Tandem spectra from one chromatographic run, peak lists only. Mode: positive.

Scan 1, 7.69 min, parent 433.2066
416.7345 | 402
378.3222 | 161
365.7984 | 108
347.2623 | 463
345.9708 | 67
344.9143 | 69
344.8718 | 323
322.0217 | 69
321.9331 | 181
311.0378 | 161
219.0988 | 455
213.0410 | 113
201.1235 | 65
186.1206 | 134
164.1103 | 63
164.0561 | 665
155.0712 | 1000
111.0440 | 538

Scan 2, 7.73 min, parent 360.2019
360.1987 | 617
344.7915 | 152
323.7917 | 223
278.1161 | 408
262.1332 | 84
262.0418 | 105
262.0264 | 200
261.1137 | 1000
260.7652 | 184
260.1435 | 296
260.1130 | 587
232.8193 | 126
225.1661 | 435
220.0806 | 387
204.8896 | 450
140.1415 | 280
85.0640 | 651
84.9584 | 329

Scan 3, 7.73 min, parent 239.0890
239.0869 | 677
221.0718 | 180
211.0737 | 113
198.9370 | 1000
196.0945 | 352
175.1560 | 89
175.1319 | 381
153.1520 | 108
153.1185 | 120
140.1379 | 78
138.9651 | 682
136.1093 | 376
125.9917 | 409
110.9667 | 361
89.0593 | 766
88.9738 | 269
88.9506 | 324
78.9515 | 598

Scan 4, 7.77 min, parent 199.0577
189.0379 | 57
174.9396 | 14
174.9146 | 36
174.8780 | 371
117.0232 | 14
116.9739 | 465
102.1368 | 41
102.0910 | 873
100.9766 | 33
100.9587 | 55
100.9317 | 441
97.0029 | 28
96.9630 | 355
85.0052 | 22
84.9595 | 433
73.0253 | 233
69.0681 | 388
62.0588 | 1000

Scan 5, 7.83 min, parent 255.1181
238.8576 | 208
212.2419 | 22
212.2119 | 255
211.0022 | 68
198.9309 | 1000
172.8828 | 355
134.0181 | 793
131.9273 | 197
123.0460 | 311
110.0743 | 146
84.9577 | 74
82.9438 | 370

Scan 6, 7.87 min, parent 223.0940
207.1122 | 346
202.8997 | 142
178.9282 | 519
154.9955 | 106
149.0732 | 94
149.0211 | 826
138.9743 | 160
138.9630 | 202
137.9616 | 451
126.0663 | 634
125.0192 | 303
123.9751 | 178
111.9809 | 565
107.0473 | 308
98.9827 | 428
98.9743 | 639
97.9367 | 266
93.9750 | 1000

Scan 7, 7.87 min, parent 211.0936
194.9683 | 643
182.9328 | 511
178.1162 | 242
175.9203 | 622
154.9674 | 433
147.9623 | 954
142.9591 | 208
140.9587 | 234
138.9610 | 519
126.9846 | 435
123.0432 | 426
120.9532 | 281
114.0881 | 142
110.0694 | 152
101.9404 | 1000
100.9329 | 898
96.9757 | 81
96.9562 | 543

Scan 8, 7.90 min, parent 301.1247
301.1234 | 838
285.0088 | 361
219.0990 | 199
214.8753 | 448
214.8163 | 180
199.0731 | 43
199.0281 | 922
141.0207 | 85
140.9839 | 683
126.0539 | 500
107.8735 | 44
107.8620 | 174
97.0271 | 85
84.9578 | 843
70.0641 | 1000

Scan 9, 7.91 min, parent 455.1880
455.1866 | 1000
448.0153 | 61
392.7947 | 577
388.8766 | 109
376.7883 | 44
376.7550 | 229
362.8184 | 118
354.7363 | 102
324.7911 | 110
319.3752 | 39
295.8608 | 53
276.8232 | 156
258.8301 | 178
239.8689 | 53
192.9205 | 73
178.0502 | 90
150.8582 | 92
147.0752 | 145

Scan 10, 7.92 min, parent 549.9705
532.5054 | 52
498.7512 | 27
496.7301 | 106
488.7791 | 89
464.7963 | 158
436.8102 | 100
406.9142 | 95
406.8306 | 125
380.4706 | 80
379.0327 | 63
300.8803 | 163
288.9152 | 170
161.8188 | 39
136.1103 | 36
136.0595 | 1000
99.0868 | 29
99.0538 | 362
97.0263 | 173

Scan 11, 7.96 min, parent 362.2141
362.2120 | 196
335.9981 | 98
318.1495 | 488
305.6709 | 97
304.8642 | 358
290.0844 | 169
285.1284 | 99
281.3358 | 189
262.1266 | 498
221.9363 | 404
213.0627 | 501
163.0462 | 410
152.0556 | 277
146.8859 | 368
136.0583 | 464
102.1195 | 104
102.0909 | 1000
69.0311 | 370

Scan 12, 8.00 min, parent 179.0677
148.9066 | 273
139.1031 | 327
138.9636 | 315
135.1220 | 22
135.0918 | 303
122.9516 | 211
122.0481 | 31
121.9868 | 20
121.9509 | 226
120.9976 | 36
120.9521 | 1000
116.9490 | 27
97.9682 | 114
96.8936 | 270
96.1040 | 27
96.0884 | 20
96.0538 | 433
95.9720 | 559

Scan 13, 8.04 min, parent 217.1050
217.1021 | 1000
200.0156 | 127
199.9299 | 230
191.9543 | 128
184.1033 | 39
184.0658 | 278
182.8830 | 274
171.2195 | 90
163.1033 | 39
163.0587 | 351
136.9198 | 348
132.9391 | 313
97.9893 | 211
96.0820 | 405
93.0699 | 251
84.9956 | 42
84.9600 | 909
78.9968 | 54

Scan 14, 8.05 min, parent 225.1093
209.1113 | 350
167.1857 | 24
153.0844 | 548
143.0279 | 403
140.9700 | 448
123.0101 | 379
115.1404 | 30
115.0950 | 639
110.9536 | 251
84.9988 | 47
84.9589 | 1000

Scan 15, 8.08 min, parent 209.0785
192.8688 | 225
164.9807 | 315
161.8139 | 69
153.0425 | 42
153.0238 | 83
152.9796 | 1000
149.9026 | 262
139.0193 | 28
138.9623 | 545
132.9231 | 24
132.9014 | 160
117.0299 | 71
105.0321 | 149
84.9588 | 129
80.0821 | 45
80.0481 | 458
70.0232 | 26
69.9820 | 497

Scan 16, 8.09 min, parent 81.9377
81.9362 | 1000
76.4852 | 357
65.9640 | 171

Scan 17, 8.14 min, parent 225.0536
189.0452 | 583
156.8886 | 145
138.9619 | 647
126.0884 | 629
82.9807 | 1000

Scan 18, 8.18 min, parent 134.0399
121.0893 | 97
120.0789 | 567
119.0537 | 69
119.0340 | 231
118.9214 | 375
107.0477 | 568
96.8901 | 76
95.0353 | 54
95.0066 | 580
94.0650 | 121
93.1107 | 77
93.0128 | 283
92.8998 | 443
75.0929 | 70
75.0018 | 951
67.0532 | 463
64.9273 | 579
60.9858 | 1000

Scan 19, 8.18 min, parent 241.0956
232.8691 | 124
203.1092 | 116
202.1070 | 332
193.1368 | 148
163.0399 | 103
150.0901 | 141
145.0492 | 160
138.0914 | 251
128.1068 | 143
124.1204 | 130
123.1151 | 100
110.9735 | 188
103.0942 | 217
102.0913 | 1000
85.0645 | 481
84.0821 | 326
67.0530 | 325
62.0590 | 174

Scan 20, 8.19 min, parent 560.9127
560.9107 | 158
546.9523 | 246
535.0388 | 183
534.8818 | 166
529.0518 | 348
525.6448 | 244
506.7701 | 457
492.0524 | 165
464.9023 | 450
452.3728 | 915
426.7314 | 479
415.1502 | 198
368.1129 | 221
363.1645 | 249
308.2609 | 319
281.1599 | 155
117.0878 | 215
117.0657 | 1000

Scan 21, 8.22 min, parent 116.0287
75.0355 | 61
75.0014 | 1000
70.0872 | 58
70.0639 | 499
68.0573 | 19
68.0374 | 18
68.0098 | 335

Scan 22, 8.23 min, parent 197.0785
165.0705 | 458
138.9653 | 617
128.8990 | 390
117.1331 | 82
116.9300 | 351
113.9622 | 452
109.0965 | 84
109.0641 | 1000
88.8619 | 377
84.1030 | 227
84.0810 | 980
72.9356 | 876

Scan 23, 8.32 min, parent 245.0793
228.9181 | 120
186.1530 | 39
186.1292 | 90
184.1268 | 112
181.0538 | 547
155.0966 | 52
155.0653 | 202
141.9306 | 180
126.8764 | 231
86.0669 | 39
86.0343 | 646
85.0274 | 1000
84.9990 | 51
84.9863 | 73
84.9596 | 1000
79.0532 | 36
63.0408 | 31
63.0280 | 184

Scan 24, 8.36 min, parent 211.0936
205.8154 | 104
155.0078 | 92
154.9734 | 1000
153.0070 | 86
152.9780 | 625
138.9094 | 422
130.8901 | 211
124.9644 | 267
122.9686 | 222
114.0031 | 87
113.9828 | 688
112.9912 | 517
112.9384 | 876
106.0299 | 388
100.9316 | 440
97.9695 | 426
89.0573 | 593
84.9592 | 346

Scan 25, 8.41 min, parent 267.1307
264.3093 | 81
231.9119 | 65
222.9134 | 659
211.9006 | 448
188.9545 | 106
179.0337 | 404
177.1190 | 101
176.9657 | 40
176.9472 | 70
176.9091 | 767
160.9158 | 119
155.0363 | 671
151.9266 | 269
129.1513 | 209
119.0581 | 281
97.9690 | 1000
96.9726 | 488
92.9661 | 575

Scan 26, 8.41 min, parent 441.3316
441.3332 | 1000
417.1743 | 18
387.2010 | 21
384.0686 | 62
383.8073 | 71
382.8430 | 56
375.1021 | 177
372.8720 | 89
360.7831 | 94
356.2108 | 25
356.1922 | 41
356.1152 | 431
343.9697 | 214
343.3925 | 30
273.8579 | 99
254.9186 | 36
184.1668 | 61
140.1422 | 75

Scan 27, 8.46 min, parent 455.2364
455.2362 | 1000
408.8047 | 187
402.7264 | 68
393.7466 | 133
371.7361 | 163
368.1677 | 197
365.8366 | 334
348.2935 | 166
341.1736 | 140
298.9979 | 137
268.1476 | 188
253.7444 | 188
253.1008 | 87
202.8919 | 418
200.1654 | 396
114.0681 | 96
111.9247 | 85
70.0637 | 189

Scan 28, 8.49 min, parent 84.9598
81.2414 | 297
79.9396 | 1000

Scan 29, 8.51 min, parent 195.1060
151.0963 | 853
83.1138 | 61
83.0880 | 101
83.0615 | 1000
68.0548 | 107

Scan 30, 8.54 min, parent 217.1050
217.1052 | 1000
200.0822 | 391
181.9860 | 167
173.1056 | 434
172.8580 | 140
158.0829 | 904
144.0786 | 450
136.9191 | 471
130.0638 | 449
117.0690 | 145
110.9744 | 489
106.0828 | 379
101.0613 | 281
99.0422 | 240
93.9725 | 250
88.9515 | 158
85.9988 | 375
70.0633 | 470

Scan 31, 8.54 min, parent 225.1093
225.1099 | 1000
219.1313 | 249
207.1585 | 38
207.1335 | 80
207.0964 | 602
198.9804 | 19
198.9303 | 277
170.1913 | 58
136.1390 | 69
113.0762 | 48
111.0761 | 121
111.0118 | 317
109.1146 | 44
109.0638 | 989
83.9500 | 50

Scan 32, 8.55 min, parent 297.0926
297.0894 | 1000
295.1018 | 48
280.0678 | 49
279.1036 | 47
279.0779 | 134
271.0947 | 62
240.8787 | 134
232.8400 | 235
220.8840 | 91
209.0786 | 198
205.1147 | 41
205.0956 | 78
158.9888 | 126
140.9094 | 405
136.0599 | 375
133.9161 | 323
131.9511 | 209
111.9759 | 47

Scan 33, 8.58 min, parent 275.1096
275.1095 | 1000
259.7147 | 38
256.9252 | 55
234.8641 | 75
233.0644 | 45
231.0542 | 34
230.1169 | 32
221.0880 | 35
219.0346 | 23
217.1057 | 127
211.8871 | 70
204.8316 | 18
189.0418 | 126
150.9822 | 18
145.0178 | 19
101.0271 | 16
100.9913 | 301
79.9991 | 38

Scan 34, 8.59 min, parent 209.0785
193.0591 | 392
192.1017 | 431
171.0290 | 557
169.8901 | 1000
168.9565 | 416
168.0751 | 160
162.9212 | 276
148.0173 | 54
147.9923 | 589
138.9956 | 56
138.9611 | 497
122.1374 | 63
122.1027 | 731
84.9764 | 89
84.9582 | 318
83.9730 | 120
82.0215 | 229
70.9559 | 473

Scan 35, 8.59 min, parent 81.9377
81.9377 | 1000
67.9232 | 307

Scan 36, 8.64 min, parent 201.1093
189.8786 | 35
175.9315 | 116
174.0754 | 151
137.8861 | 105
124.1195 | 147
123.1188 | 108
117.9668 | 99
115.9753 | 83
114.9524 | 40
103.0936 | 438
102.8556 | 20
102.1379 | 35
102.0904 | 1000
101.0582 | 172
85.0646 | 292
84.9581 | 151
81.0681 | 107
80.9172 | 136

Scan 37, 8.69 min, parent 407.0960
407.0951 | 991
371.7935 | 100
353.1510 | 105
328.3416 | 22
327.8857 | 232
327.2677 | 33
327.1378 | 193
326.9201 | 165
319.8330 | 135
319.8144 | 285
314.8516 | 225
287.1434 | 839
187.9350 | 121
172.0746 | 251
171.2095 | 46
136.1165 | 50
136.0581 | 1000
119.0589 | 152

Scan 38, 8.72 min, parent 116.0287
101.0313 | 61
100.9901 | 1000
84.9860 | 56
84.9606 | 579

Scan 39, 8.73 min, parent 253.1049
237.1349 | 52
237.1047 | 351
216.8999 | 175
196.9094 | 56
184.9891 | 131
172.9350 | 160
170.9249 | 48
165.0180 | 153
156.0167 | 61
152.0957 | 49
150.9422 | 187
147.1103 | 277
140.9141 | 253
139.0057 | 295
138.0645 | 207
119.1067 | 48
119.0844 | 217
89.0591 | 1000

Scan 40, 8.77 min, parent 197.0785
168.8785 | 541
167.2180 | 30
167.0650 | 211
155.0580 | 100
150.1803 | 45
150.1625 | 86
150.1267 | 664
124.9911 | 51
124.9544 | 644
109.0621 | 38
102.9933 | 55
102.9457 | 1000
97.1287 | 184
95.0067 | 36
94.9651 | 689
66.9399 | 120

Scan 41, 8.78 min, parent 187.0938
148.9494 | 46
148.8978 | 851
144.0389 | 346
130.9051 | 175
117.9551 | 524
104.0765 | 32
103.0145 | 41
102.9561 | 759
101.9629 | 1000
100.0737 | 287

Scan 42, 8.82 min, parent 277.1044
259.8951 | 332
247.3126 | 63
192.8529 | 69
191.8926 | 69
191.8582 | 442
189.1219 | 27
189.0789 | 74
189.0430 | 925
182.9072 | 187
145.0650 | 37
145.0159 | 1000
144.9957 | 635
122.9519 | 321
101.9470 | 530
93.8932 | 106
74.1047 | 96
70.0979 | 65
70.0634 | 813

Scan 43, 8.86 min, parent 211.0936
185.1984 | 164
170.0634 | 194
165.1772 | 31
165.1018 | 507
153.0551 | 61
153.0203 | 577
139.0199 | 37
138.9616 | 1000
123.0728 | 30
123.0496 | 31
123.0090 | 634
122.9678 | 432
120.9498 | 520
88.0896 | 51
88.0467 | 713
82.9436 | 235
70.1018 | 27
70.0639 | 317

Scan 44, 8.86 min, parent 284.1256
274.7444 | 336
213.9380 | 54
212.9415 | 419
202.8660 | 515
196.9228 | 154
179.0359 | 473
171.1107 | 421
160.9151 | 276
159.9052 | 729
159.1990 | 62
149.0349 | 405
126.0544 | 713
113.0584 | 531
80.9485 | 338
78.8808 | 276
67.9716 | 49
67.9353 | 1000

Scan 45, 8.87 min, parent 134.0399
121.0879 | 359
119.0539 | 118
115.9322 | 94
107.0750 | 72
107.0592 | 255
93.1060 | 28
93.0935 | 54
93.0571 | 1000
92.9483 | 128
92.9014 | 341
88.0668 | 100
88.0128 | 203
84.9582 | 139
79.0533 | 48
77.0616 | 41
77.0384 | 435
61.0142 | 43
60.9857 | 883

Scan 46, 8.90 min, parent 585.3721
585.3708 | 1000
577.6082 | 63
546.5636 | 34
540.7798 | 53
528.7493 | 87
514.1822 | 34
499.2256 | 157
487.3296 | 178
486.2917 | 46
485.3566 | 97
477.1253 | 68
472.9661 | 34
385.2698 | 86
284.1848 | 227
209.2680 | 34
204.0153 | 42
184.1720 | 277
123.1165 | 109

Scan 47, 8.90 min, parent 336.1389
321.1039 | 108
281.3493 | 748
281.1111 | 165
279.2085 | 165
246.8514 | 414
235.2075 | 107
235.0710 | 266
225.1134 | 221
209.0798 | 1000
184.1697 | 428
170.9229 | 262
165.9163 | 287
136.9277 | 183
125.1424 | 62
125.0949 | 931
109.8952 | 233
90.9752 | 402
70.9799 | 166

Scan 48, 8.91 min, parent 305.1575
305.1580 | 74
239.8755 | 632
192.0689 | 1000
192.0328 | 311
190.8485 | 198
182.1682 | 85
162.8103 | 188
112.1418 | 77
112.1103 | 625
97.0442 | 113
91.0296 | 36
90.9760 | 639
84.9571 | 142

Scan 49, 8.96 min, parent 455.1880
455.1854 | 1000
398.7452 | 236
391.8060 | 521
389.8704 | 496
356.8315 | 345
349.1984 | 129
338.2123 | 363
315.1624 | 263
283.3344 | 75
245.1525 | 113
183.1057 | 496
181.0142 | 319
165.8118 | 90
148.0597 | 450
129.1002 | 151
86.1156 | 65
86.0970 | 425
72.0795 | 321

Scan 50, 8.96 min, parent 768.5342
768.5312 | 1000
751.6167 | 242
737.7736 | 52
734.6747 | 72
724.9802 | 60
715.5853 | 113
680.6574 | 155
587.4122 | 64
576.6379 | 133
541.5397 | 34
473.3581 | 72
436.4817 | 260
327.8660 | 169
326.7088 | 151
118.9683 | 507
80.9471 | 312

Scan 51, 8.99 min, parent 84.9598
84.9596 | 1000
68.1149 | 235

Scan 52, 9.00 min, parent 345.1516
345.1504 | 1000
308.8748 | 273
299.0743 | 318
288.8079 | 175
287.7960 | 228
268.1075 | 140
248.9810 | 459
239.8338 | 93
233.0524 | 67
207.0443 | 248
200.8416 | 551
199.0525 | 150
198.1460 | 123
164.0552 | 427
152.0420 | 301
145.0121 | 374
136.0623 | 99
70.0277 | 751

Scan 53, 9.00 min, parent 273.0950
258.1696 | 322
258.1259 | 271
257.1822 | 293
220.8794 | 239
203.7879 | 48
203.1635 | 88
195.0879 | 871
193.1141 | 55
172.9332 | 222
170.8889 | 693
169.9412 | 45
144.9106 | 807
142.1303 | 75
142.1160 | 108
142.0830 | 1000
137.9741 | 727
111.9946 | 617
84.0048 | 62

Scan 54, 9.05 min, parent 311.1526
311.1551 | 250
284.1130 | 692
269.8984 | 74
269.1169 | 247
235.0879 | 1000
225.0994 | 232
221.1235 | 621
213.1094 | 61
213.0817 | 356
201.0496 | 742
201.0108 | 65
200.9730 | 515
169.0907 | 393
168.0879 | 418
156.8870 | 199
125.0199 | 328
76.9262 | 634
60.0434 | 384

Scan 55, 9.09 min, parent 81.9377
81.9381 | 1000
79.9972 | 39

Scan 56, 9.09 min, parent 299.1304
281.1275 | 645
245.1298 | 612
241.9054 | 479
228.1042 | 355
224.1244 | 521
217.0609 | 618
208.8032 | 410
187.0527 | 537
186.9227 | 377
144.0032 | 618
116.0696 | 596
102.0893 | 651
99.0441 | 1000
89.0574 | 479
84.0229 | 740
73.0881 | 744
72.0805 | 761
70.0628 | 606

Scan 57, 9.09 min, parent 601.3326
601.3300 | 1000
587.1861 | 359
584.9185 | 979
580.2031 | 382
577.5320 | 555
577.3478 | 102
577.2991 | 688
566.6953 | 415
557.7144 | 619
531.0427 | 191
511.6777 | 226
471.7827 | 203
407.7125 | 175
407.2236 | 270
401.3789 | 439
265.9015 | 222
146.8282 | 239
106.9535 | 134

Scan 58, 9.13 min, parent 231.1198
231.1201 | 1000
188.0433 | 212
181.0975 | 110
156.8901 | 221
156.1512 | 13
156.1000 | 143
133.9717 | 12
133.9043 | 310
108.9479 | 17
106.1273 | 29
106.0342 | 13
84.9568 | 112
83.0509 | 193
71.0658 | 18
71.0491 | 99
70.0057 | 19
69.9817 | 174
62.9811 | 193

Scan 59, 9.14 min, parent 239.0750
232.8523 | 280
223.0289 | 224
202.9589 | 289
202.1009 | 483
193.8696 | 177
173.0453 | 375
169.1397 | 462
157.9330 | 60
157.8853 | 565
133.0642 | 802
123.0796 | 187
89.0599 | 1000
84.9864 | 44
84.9609 | 878
74.9289 | 587
67.0529 | 127
62.9344 | 92
62.9264 | 278

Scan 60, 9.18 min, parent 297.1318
297.1294 | 1000
257.9652 | 157
240.2158 | 478
238.8864 | 157
221.1362 | 230
221.1241 | 303
186.9187 | 564
177.1011 | 321
176.9617 | 169
163.1079 | 245
160.0401 | 192
149.9748 | 428
142.9315 | 323
137.0627 | 396
132.8989 | 166
109.0637 | 272
87.0438 | 627
71.0116 | 547

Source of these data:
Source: Homo sapiens
MS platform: 6540 Q-TOF LC/MS
Study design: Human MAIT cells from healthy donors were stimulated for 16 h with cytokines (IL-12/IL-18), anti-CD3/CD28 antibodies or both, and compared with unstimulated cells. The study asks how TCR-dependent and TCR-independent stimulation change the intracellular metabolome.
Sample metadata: treatment: IL-12/IL-18 cytokines; material: MAIT cells (CD161+ TCR Va7.2+), intracellular extract; time: 16 h
Study: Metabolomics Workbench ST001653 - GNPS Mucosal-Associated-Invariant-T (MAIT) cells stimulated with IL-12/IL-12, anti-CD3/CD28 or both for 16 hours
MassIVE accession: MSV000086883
